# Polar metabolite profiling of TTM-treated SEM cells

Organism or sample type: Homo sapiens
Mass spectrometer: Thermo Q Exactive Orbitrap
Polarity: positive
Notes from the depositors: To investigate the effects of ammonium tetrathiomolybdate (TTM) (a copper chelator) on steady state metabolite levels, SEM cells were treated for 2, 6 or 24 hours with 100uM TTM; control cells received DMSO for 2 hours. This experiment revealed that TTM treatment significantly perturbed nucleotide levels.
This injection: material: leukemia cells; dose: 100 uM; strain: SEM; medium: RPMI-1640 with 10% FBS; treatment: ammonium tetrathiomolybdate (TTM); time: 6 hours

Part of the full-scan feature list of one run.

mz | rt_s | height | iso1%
128.144 | 6 | 3.7e5 | -
126.128 | 6 | 3.5e5 | -
124.112 | 7 | 1.7e5 | -
140.144 | 7 | 1.6e5 | -
207.018 | 53 | 2.5e5 | -
154.991 | 63 | 1.6e5 | -
193.003 | 66 | 1.8e5 | -
156.991 | 66 | 8.9e4 | -
386.278 | 79 | 2.6e5 | -
902.578 | 81 | 8.8e5 | 53
629.552 | 81 | 8.3e5 | -
814.562 | 81 | 7.8e5 | 60
884.545 | 81 | 7.6e5 | 86
701.580 | 81 | 7.5e5 | -
943.422 | 81 | 7.4e5 | 55
887.566 | 81 | 7.3e5 | 61
812.547 | 81 | 6.8e5 | 49
577.520 | 81 | 6.1e5 | 45
605.552 | 81 | 6.0e5 | 47
930.427 | 81 | 5.5e5 | -
339.290 | 81 | 5.0e5 | -
930.608 | 81 | 4.2e5 | -
928.593 | 81 | 3.1e5 | -
863.567 | 81 | 2.9e5 | -
864.576 | 81 | 2.8e5 | -
959.399 | 81 | 2.7e5 | -
774.544 | 81 | 2.3e5 | -
651.536 | 81 | 2.0e5 | -
902.397 | 82 | 8.9e5 | 67
721.508 | 82 | 8.4e5 | -
603.536 | 82 | 6.2e5 | 47
630.555 | 82 | 5.9e5 | -
663.455 | 82 | 5.5e5 | -
885.370 | 82 | 4.9e5 | -
625.520 | 82 | 3.5e5 | -
596.574 | 82 | 3.1e5 | -
449.338 | 82 | 2.8e5 | -
946.404 | 82 | 2.6e5 | -
882.606 | 83 | 9.3e5 | 50
702.215 | 83 | 6.8e5 | 47
676.304 | 83 | 6.6e5 | -
536.167 | 83 | 5.6e5 | -
852.556 | 83 | 5.4e5 | 60
680.481 | 83 | 5.1e5 | 56
664.459 | 83 | 5.0e5 | -
786.541 | 83 | 4.9e5 | -
918.374 | 83 | 4.5e5 | -
889.581 | 83 | 4.3e5 | -
865.581 | 83 | 4.3e5 | -
760.527 | 83 | 4.3e5 | -
816.578 | 83 | 4.2e5 | 67
743.543 | 83 | 3.6e5 | -
779.542 | 83 | 3.5e5 | -
692.298 | 83 | 3.5e5 | -
758.224 | 83 | 3.4e5 | -
850.252 | 83 | 3.3e5 | -
637.307 | 83 | 3.1e5 | -
90.065 | 83 | 2.9e5 | -
738.508 | 83 | 2.8e5 | -
686.203 | 83 | 2.8e5 | -
819.609 | 83 | 2.4e5 | -
745.630 | 83 | 1.6e5 | -
754.538 | 84 | 9.5e5 | 43
801.622 | 84 | 8.8e5 | 43
682.364 | 84 | 8.3e5 | 34
520.510 | 84 | 8.2e5 | -
684.205 | 84 | 7.6e5 | -
89.842 | 84 | 6.9e5 | -
90.066 | 84 | 6.2e5 | -
691.314 | 84 | 6.2e5 | -
821.625 | 84 | 5.9e5 | -
740.524 | 84 | 5.9e5 | -
84.397 | 84 | 5.7e5 | -
786.527 | 84 | 5.7e5 | -
628.196 | 84 | 5.6e5 | 56
742.576 | 84 | 5.2e5 | -
719.346 | 84 | 5.2e5 | -
764.560 | 84 | 5.0e5 | -
822.602 | 84 | 4.8e5 | 61
776.234 | 84 | 4.6e5 | 59
610.185 | 84 | 3.9e5 | -
86.952 | 84 | 3.8e5 | -
691.548 | 84 | 3.8e5 | -
810.681 | 84 | 3.8e5 | -
89.619 | 84 | 3.6e5 | -
92.509 | 84 | 3.6e5 | -
554.177 | 84 | 3.6e5 | -
89.953 | 84 | 3.4e5 | -
931.432 | 84 | 3.3e5 | -
84.732 | 84 | 3.1e5 | -
817.653 | 84 | 2.9e5 | -
82.955 | 84 | 2.8e5 | -
300.200 | 84 | 2.8e5 | -
761.519 | 84 | 2.7e5 | -
821.589 | 84 | 2.6e5 | -
611.185 | 84 | 2.6e5 | -
842.590 | 84 | 2.6e5 | -
708.515 | 84 | 2.6e5 | -
81.170 | 84 | 2.4e5 | -
89.617 | 84 | 2.4e5 | -
714.545 | 84 | 2.4e5 | -
82.950 | 84 | 1.9e5 | -
85.394 | 84 | 1.8e5 | -
92.844 | 84 | 1.8e5 | -
86.950 | 84 | 1.8e5 | -
149.060 | 85 | 9.3e5 | -
81.506 | 85 | 7.2e5 | -
878.573 | 85 | 6.9e5 | 58
828.554 | 85 | 5.2e5 | 55
371.102 | 85 | 5.2e5 | -
256.851 | 85 | 4.5e5 | -
436.343 | 85 | 3.9e5 | -
658.294 | 85 | 3.5e5 | -
759.223 | 85 | 3.4e5 | -
728.524 | 85 | 3.2e5 | 73
519.333 | 85 | 3.1e5 | -
562.394 | 85 | 3.0e5 | -
79.841 | 85 | 2.3e5 | -
89.730 | 85 | 1.9e5 | -
811.671 | 86 | 4.9e5 | -
351.244 | 86 | 3.3e5 | -
223.064 | 86 | 2.9e5 | -
82.727 | 86 | 2.0e5 | -
720.554 | 88 | 9.2e5 | -
820.622 | 88 | 8.4e5 | -
793.594 | 88 | 8.3e5 | -
678.508 | 88 | 8.0e5 | 42
87.735 | 88 | 5.4e5 | -
87.176 | 88 | 5.1e5 | -
842.666 | 88 | 4.8e5 | -
824.618 | 88 | 4.3e5 | -
90.178 | 88 | 3.7e5 | -
556.305 | 88 | 3.2e5 | -
92.733 | 88 | 3.1e5 | -
90.290 | 88 | 2.6e5 | -
92.507 | 88 | 2.6e5 | -
824.654 | 88 | 2.5e5 | -
765.563 | 88 | 2.4e5 | -
831.574 | 89 | 9.7e5 | -
716.524 | 89 | 9.3e5 | 48
846.669 | 89 | 9.3e5 | 48
84.619 | 89 | 9.0e5 | -
87.510 | 89 | 8.4e5 | -
457.305 | 89 | 8.1e5 | -
84.284 | 89 | 7.8e5 | -
840.650 | 89 | 7.2e5 | 66
795.573 | 89 | 7.2e5 | -
702.568 | 89 | 7.2e5 | -
779.579 | 89 | 6.3e5 | -
561.391 | 89 | 6.3e5 | -
778.539 | 89 | 6.1e5 | -
664.529 | 89 | 6.0e5 | 45
676.456 | 89 | 5.8e5 | -
822.637 | 89 | 5.6e5 | 47
820.585 | 89 | 5.4e5 | -
818.605 | 89 | 5.3e5 | -
866.638 | 89 | 4.7e5 | -
868.652 | 89 | 4.4e5 | -
89.841 | 89 | 4.3e5 | -
717.593 | 89 | 4.2e5 | -
81.505 | 89 | 4.1e5 | -
729.594 | 89 | 4.1e5 | -
78.286 | 89 | 3.8e5 | -
125.000 | 89 | 3.6e5 | -
743.579 | 89 | 3.4e5 | -
672.273 | 89 | 3.1e5 | -
89.954 | 89 | 3.1e5 | -
87.621 | 89 | 3.1e5 | -
593.381 | 89 | 3.0e5 | -
82.956 | 89 | 2.7e5 | -
741.528 | 89 | 2.7e5 | -
729.563 | 89 | 2.7e5 | -
78.285 | 89 | 2.7e5 | -
444.310 | 89 | 2.7e5 | -
707.596 | 89 | 2.5e5 | -
512.417 | 89 | 2.5e5 | -
90.514 | 89 | 2.1e5 | -
78.504 | 89 | 2.1e5 | -
81.617 | 89 | 2.0e5 | -
92.621 | 89 | 1.8e5 | -
690.544 | 90 | 9.6e5 | -
726.544 | 90 | 9.5e5 | 67
449.350 | 90 | 8.9e5 | 30
702.542 | 90 | 8.8e5 | -
742.539 | 90 | 8.1e5 | -
692.560 | 90 | 7.8e5 | 55
650.440 | 90 | 6.1e5 | -
532.305 | 90 | 5.0e5 | -
731.579 | 90 | 4.8e5 | -
369.352 | 90 | 4.4e5 | -
443.306 | 90 | 4.2e5 | -
503.338 | 90 | 3.7e5 | -
415.274 | 90 | 3.6e5 | -
87.174 | 90 | 3.5e5 | -
678.472 | 90 | 3.3e5 | -
312.327 | 90 | 3.2e5 | -
82.952 | 90 | 2.7e5 | -
591.405 | 90 | 2.5e5 | -
738.544 | 90 | 2.5e5 | -
690.508 | 90 | 2.5e5 | -
